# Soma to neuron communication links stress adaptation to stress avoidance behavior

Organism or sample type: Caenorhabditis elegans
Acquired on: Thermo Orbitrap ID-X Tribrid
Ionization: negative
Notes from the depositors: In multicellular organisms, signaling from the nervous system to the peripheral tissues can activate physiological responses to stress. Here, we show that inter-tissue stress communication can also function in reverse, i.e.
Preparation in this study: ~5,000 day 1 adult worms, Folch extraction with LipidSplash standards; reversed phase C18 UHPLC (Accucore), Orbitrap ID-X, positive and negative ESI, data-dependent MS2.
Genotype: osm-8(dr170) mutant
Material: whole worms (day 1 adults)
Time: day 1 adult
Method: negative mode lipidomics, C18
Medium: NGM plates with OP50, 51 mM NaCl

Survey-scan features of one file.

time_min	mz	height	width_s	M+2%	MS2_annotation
16.11	727.6086	3.2e6	6	13
16.11	861.6687	2.0e6	11	18	C47H94N2O9P-
16.11	740.5592	2.0e6	9	-
16.11	784.6290	1.8e6	8	12	C45H86NO9-
16.11	847.6250	1.5e6	8	17
16.11	820.6065	5.8e5	8	32
16.11	730.5828	3.3e5	6	-
16.14	714.5436	5.7e6	8	-	C40H78NO7P [M-H]-
16.16	754.5745	1.9e6	8	15	C43H82NO7P [M-H]-
16.16	796.5465	3.4e5	8	-
16.21	701.5354	4.6e6	8	13
16.24	729.5908	1.8e6	8	11	C41H82N2O6P-
16.24	704.5101	2.8e5	8	-
16.27	699.5410	1.2e6	8	-
16.27	732.5541	6.7e5	6	-
16.27	758.5696	6.0e5	9	-	PE 37:1, C42H82NO8P [M-H]-
16.27	713.6293	4.1e5	6	-
16.29	876.6768	4.4e5	6	-	C48H94NO12-
16.32	770.5694	2.9e6	11	11
16.32	893.6950	1.4e6	8	18
16.32	651.5201	6.8e5	8	-
16.34	742.5749	1.5e7	8	12
16.34	646.5639	1.8e6	8	11
16.34	824.5775	8.1e5	8	18
16.34	886.6528	4.1e5	11	14	PC 39:2, C47H90NO8P [M+CH3COO]-
16.34	1486.1583	3.4e5	5	-
16.37	409.4047	6.1e6	8	5
16.39	716.5592	1.1e7	8	10
16.39	860.6372	9.7e5	9	13	PC 37:1, C45H88NO8P [M+CH3COO]-
16.39	832.6425	5.1e5	8	-	C44H88NO7P [M+CH3COO]-
16.39	1460.1419	3.0e5	6	44
16.42	798.5620	7.3e5	8	18
16.49	754.5745	1.4e6	8	-
16.49	820.5850	4.5e5	6	-	PE 42:5, C47H84NO8P [M-H]-
16.52	758.5693	1.0e6	9	-	PE 37:1, C42H82NO8P [M-H]-
16.52	638.5725	6.6e5	8	-
16.52	741.5877	5.8e5	6	-
16.57	728.5595	5.7e7	8	11	C41H80NO7P [M-H]-
16.57	668.5830	1.4e7	6	9	C40H78NO6-
16.57	608.5618	4.6e6	6	8	C38H74NO4-
16.57	671.5575	2.9e6	8	6
16.57	1458.1264	2.4e6	6	42	C82H159N2O14P2-
16.57	313.0782	8.4e5	6	-
16.57	644.5386	7.4e5	8	25
16.57	1338.1284	7.3e5	6	47
16.57	768.5439	7.2e5	8	24
16.57	722.5542	3.1e5	9	-
16.57	730.5990	3.0e5	8	-
16.59	810.5620	1.6e6	11	12
16.59	768.5904	3.3e5	9	-
16.59	796.5850	3.2e5	8	-	PE 40:3, C45H84NO8P [M-H]-
16.62	776.4166	2.9e5	5	-
16.65	709.5981	3.5e5	6	-	C43H81O7-
16.65	409.4047	3.5e5	8	-
16.67	700.6091	8.5e6	8	12	C41H82NO7-
16.67	640.5880	3.7e6	8	10	C39H78NO5-
16.67	703.5835	2.4e6	8	9
16.67	800.5703	8.2e5	8	-
16.67	782.6121	4.2e5	8	-
16.67	762.6244	4.1e5	8	-
16.70	676.5646	9.7e5	8	29	C39H79ClNO5-
16.70	845.6741	9.5e5	8	17
16.72	623.5728	1.8e6	8	8	C38H75N2O4-
16.72	756.5902	1.1e6	8	14
16.72	817.5587	6.1e5	11	14
16.72	784.5850	4.6e5	8	-
16.72	715.5512	3.6e5	8	-
16.75	665.5357	8.4e5	12	14
16.75	744.5906	3.7e5	8	-
16.77	758.5695	3.1e6	9	12
16.77	754.5745	1.5e6	8	-	C43H81NO7P-
16.80	730.5751	4.1e7	8	11	C41H82NO7P [M-H]-
16.80	858.6662	1.6e6	8	15	C48H92NO11-
16.80	1462.1577	1.5e6	8	45	C82H163N2O14P2-
16.80	812.5776	1.1e6	12	17
16.80	704.5593	3.6e5	8	-
16.80	668.5834	2.7e5	8	-	C40H78NO6-
16.82	875.6843	3.6e6	9	18
16.82	529.4622	1.4e6	8	-
16.85	641.5177	3.4e5	6	-
16.90	784.5852	9.6e5	8	14	PE 39:2, C44H84NO8P [M-H]-
16.92	599.5255	4.0e5	6	-
16.95	890.6924	1.8e6	6	18	C49H96NO12-
16.95	830.6708	4.2e5	6	-	C47H92NO10-
16.95	691.5512	3.3e5	11	14
16.97	716.5592	8.4e5	8	11	C40H80NO7P [M-H]-
17.00	756.5903	2.5e6	8	14	C43H84NO7P [M-H]-
17.00	682.5985	5.5e5	8	-
17.00	907.7108	4.0e5	9	17
17.03	773.6168	3.5e5	8	-
17.03	680.5547	3.1e5	12	-
17.10	679.5513	6.5e5	12	-
17.10	859.6898	3.4e5	9	16	C48H96N2O8P-
17.13	703.5511	5.1e5	6	-
17.13	423.4204	4.3e5	6	-
17.15	772.5852	3.0e6	6	15
17.15	872.6819	1.6e6	8	-	C49H94NO11-
17.15	769.3505	1.5e6	6	-
17.15	766.3759	1.2e6	8	-
17.15	854.5880	2.8e5	8	-
17.18	742.5749	5.8e6	8	12
17.18	652.5882	2.7e6	8	10
17.18	718.5749	1.1e6	6	11
17.18	824.5779	4.2e5	8	-
17.20	682.5986	5.0e7	8	10	C41H80NO6-
17.20	622.5774	1.3e7	8	9
17.20	685.5729	8.1e6	8	11
17.20	658.5543	2.2e6	9	28
17.20	1306.1833	8.9e5	6	39
17.20	668.5829	4.5e5	8	-	C40H78NO6-
17.20	1366.1598	3.9e5	6	67
17.20	655.5627	3.2e5	8	-
17.20	796.6295	2.8e5	11	-
17.23	723.6136	6.6e6	6	12	C44H83O7-
17.23	727.5722	3.3e6	11	10
17.23	782.5596	2.5e6	6	16
17.23	744.6139	1.5e6	8	15
17.23	764.6013	1.4e6	8	8
17.23	736.5701	8.3e5	8	15
17.23	889.7001	7.0e5	8	-	C49H98N2O9P-
17.23	768.6349	5.1e5	8	-
17.23	1348.2016	4.6e5	6	-
17.23	313.0783	4.4e5	9	-
17.23	772.5368	3.1e5	6	-
17.31	654.6037	6.9e5	6	-	C40H80NO5-
17.33	714.6249	1.7e6	8	12	C40H81NO5 [M+CH3COO]-
17.33	859.6900	7.2e5	8	14	C48H96N2O8P-
17.33	717.5992	5.5e5	8	-
17.33	753.6243	2.8e5	6	-
17.36	755.6400	3.4e6	6	15	C45H87O8-
17.36	423.4205	1.2e6	8	-
17.36	527.4467	1.1e6	8	-
17.38	872.6822	7.1e6	6	17	C49H94NO11-
17.38	744.5913	3.6e6	8	13
17.38	772.5853	1.4e6	8	12	PE 38:1, C43H84NO8P [M-H]-
17.38	812.6604	8.8e5	8	16	C47H90NO9-
17.38	875.6568	8.7e5	6	14
17.38	954.6851	6.6e5	8	20
17.38	848.6376	4.9e5	6	26
17.38	826.5936	2.9e5	9	-
17.41	742.5751	3.1e6	8	-
17.43	889.7003	9.2e5	9	17	C49H98N2O9P-
17.46	798.6008	9.1e5	8	16
17.51	904.7083	5.6e5	6	-	C50H98NO12-
17.53	730.5471	3.0e5	8	-
17.53	770.6059	2.9e5	8	-
17.56	727.5724	2.8e6	8	12
17.56	921.7265	3.5e5	9	-
17.58	744.5906	5.5e6	8	12
17.58	696.6142	1.4e6	6	-	C42H82NO6-
17.58	826.5933	6.8e5	8	-
17.58	679.5513	5.9e5	11	11
17.58	699.5887	4.8e5	6	-
17.58	636.5929	3.4e5	6	-
17.64	654.6039	5.0e5	8	-	C38H77NO3 [M+CH3COO]-
17.64	841.6397	3.1e5	5	-
17.66	728.6404	8.6e5	8	-	C41H83NO5 [M+CH3COO]-
17.66	731.6150	3.3e5	6	-
17.69	786.6007	1.3e6	8	-
17.71	756.5902	1.1e6	8	-
17.71	886.6975	8.3e5	6	-	C50H96NO11-
17.71	684.6144	3.6e5	8	-
17.76	666.6038	1.7e7	6	11
17.76	669.5782	3.5e6	6	10
17.76	766.5648	1.3e6	6	19
17.76	642.5593	8.0e5	8	27
17.76	728.6192	5.5e5	6	9
17.76	606.5816	4.5e5	8	-	C39H76NO3-
17.76	748.6064	2.8e5	8	-
17.79	696.6141	1.0e7	6	11	C42H82NO6-
17.79	636.5928	2.7e6	6	11
17.79	699.5885	2.6e6	8	12
17.79	437.4360	1.2e6	8	-
17.79	672.5699	8.6e5	8	28
17.79	796.5752	7.9e5	6	19
17.79	778.6170	5.5e5	6	-
17.79	758.6292	4.7e5	8	-
17.79	313.0783	2.8e5	6	-
17.81	694.5702	3.8e5	11	-
17.86	728.6402	7.0e6	6	12	C41H83NO5 [M+CH3COO]-
17.86	668.6193	2.4e6	5	11	C41H82NO5-
17.86	731.6147	2.1e6	6	14
17.86	704.5958	9.8e5	6	26	C41H83ClNO5-
17.86	828.6014	8.2e5	6	20
17.86	810.6431	5.1e5	6	-
17.86	790.6556	3.3e5	6	-
17.89	786.6007	1.8e6	8	12
17.89	886.6974	1.4e6	6	20	C50H96NO11-
17.89	693.5668	8.4e5	11	-
17.91	758.6061	7.5e5	9	16	C43H85NO7P-
17.97	903.7157	5.6e5	9	16
17.99	651.6040	6.1e5	6	-	C40H79N2O4-
17.99	918.7239	4.2e5	8	-	C51H100NO12-
18.09	710.6298	5.9e6	8	12	C43H84NO6-
18.09	713.6042	1.9e6	6	11
18.09	650.6085	1.4e6	8	-	C41H80NO4-
18.09	686.5852	7.0e5	8	-
18.09	810.5909	4.6e5	6	-
18.09	792.6325	3.4e5	6	-
18.09	680.6190	3.1e5	8	-	C40H79NO3 [M+CH3COO]-
